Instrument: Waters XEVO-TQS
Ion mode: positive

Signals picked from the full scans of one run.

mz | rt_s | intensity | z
349.992 | 61 | 1.9e7 | -
350.056 | 61 | 1.7e7 | -
349.864 | 61 | 1.6e7 | -
350.120 | 61 | 1.5e7 | -
349.800 | 61 | 1.5e7 | -
350.184 | 61 | 1.4e7 | -
166.937 | 61 | 9.2e6 | -
353.000 | 64 | 3.5e7 | -
352.936 | 64 | 3.4e7 | -
421.102 | 64 | 3.3e7 | -
352.808 | 64 | 2.9e7 | -
312.869 | 64 | 1.4e7 | -
351.016 | 64 | 1.3e7 | -
312.997 | 64 | 1.3e7 | -
350.952 | 64 | 1.2e7 | -
353.960 | 64 | 1.1e7 | -
351.080 | 64 | 1.1e7 | -
350.824 | 64 | 1.1e7 | -
354.024 | 64 | 1.1e7 | -
350.888 | 64 | 1.1e7 | -
312.741 | 64 | 1.1e7 | -
351.208 | 64 | 9.8e6 | -
351.144 | 64 | 9.7e6 | -
217.181 | 64 | 9.1e6 | -
184.923 | 68 | 2.0e7 | -
185.051 | 68 | 2.0e7 | -
414.957 | 68 | 2.0e7 | -
184.795 | 68 | 1.8e7 | -
184.987 | 68 | 1.8e7 | -
184.859 | 68 | 1.7e7 | -
184.731 | 68 | 1.7e7 | -
414.829 | 68 | 1.7e7 | -
185.179 | 68 | 1.6e7 | -
285.027 | 71 | 3.6e7 | -
285.155 | 71 | 3.2e7 | -
285.091 | 71 | 3.1e7 | -
284.899 | 71 | 3.1e7 | -
284.771 | 71 | 2.6e7 | -
284.835 | 71 | 2.6e7 | -
287.075 | 71 | 9.6e6 | -
331.623 | 77 | 2.9e7 | -
303.716 | 77 | 2.7e7 | -
334.119 | 77 | 1.4e7 | -
304.612 | 77 | 9.8e6 | -
304.676 | 77 | 8.6e6 | -
332.519 | 80 | 1.3e8 | -
331.687 | 80 | 1.1e8 | -
332.583 | 80 | 1.1e8 | -
333.159 | 80 | 1.0e8 | -
333.223 | 80 | 9.8e7 | -
333.031 | 80 | 9.4e7 | -
333.095 | 80 | 9.4e7 | -
332.967 | 80 | 9.3e7 | -
333.287 | 80 | 9.2e7 | -
333.351 | 80 | 8.9e7 | -
332.903 | 80 | 8.7e7 | -
333.415 | 80 | 7.9e7 | -
360.169 | 80 | 7.5e7 | -
360.233 | 80 | 7.5e7 | -
360.041 | 80 | 7.4e7 | -
332.839 | 80 | 7.4e7 | -
332.775 | 80 | 7.4e7 | -
360.105 | 80 | 7.3e7 | -
332.647 | 80 | 7.2e7 | -
359.977 | 80 | 7.0e7 | -
333.479 | 80 | 6.8e7 | -
332.711 | 80 | 6.8e7 | -
360.297 | 80 | 6.8e7 | -
360.361 | 80 | 6.5e7 | -
359.913 | 80 | 6.3e7 | -
360.425 | 80 | 5.9e7 | -
359.849 | 80 | 5.7e7 | -
304.164 | 80 | 5.1e7 | -
360.489 | 80 | 5.0e7 | -
359.785 | 80 | 4.9e7 | -
304.292 | 80 | 4.9e7 | -
304.100 | 80 | 4.7e7 | -
304.228 | 80 | 4.6e7 | -
304.036 | 80 | 4.6e7 | -
303.972 | 80 | 4.5e7 | -
304.356 | 80 | 4.5e7 | -
303.844 | 80 | 4.4e7 | -
333.543 | 80 | 4.4e7 | -
304.420 | 80 | 4.1e7 | -
303.908 | 80 | 4.1e7 | -
359.721 | 80 | 3.7e7 | -
360.553 | 80 | 3.5e7 | -
303.780 | 80 | 3.0e7 | -
304.484 | 80 | 2.8e7 | -
182.043 | 80 | 2.3e7 | -
361.321 | 80 | 2.2e7 | -
361.065 | 80 | 2.2e7 | -
360.617 | 80 | 2.2e7 | -
361.193 | 80 | 2.2e7 | -
361.385 | 80 | 2.1e7 | -
182.107 | 80 | 2.1e7 | -
359.657 | 80 | 2.0e7 | -
182.235 | 80 | 2.0e7 | -
361.257 | 80 | 2.0e7 | -
182.171 | 80 | 1.9e7 | -
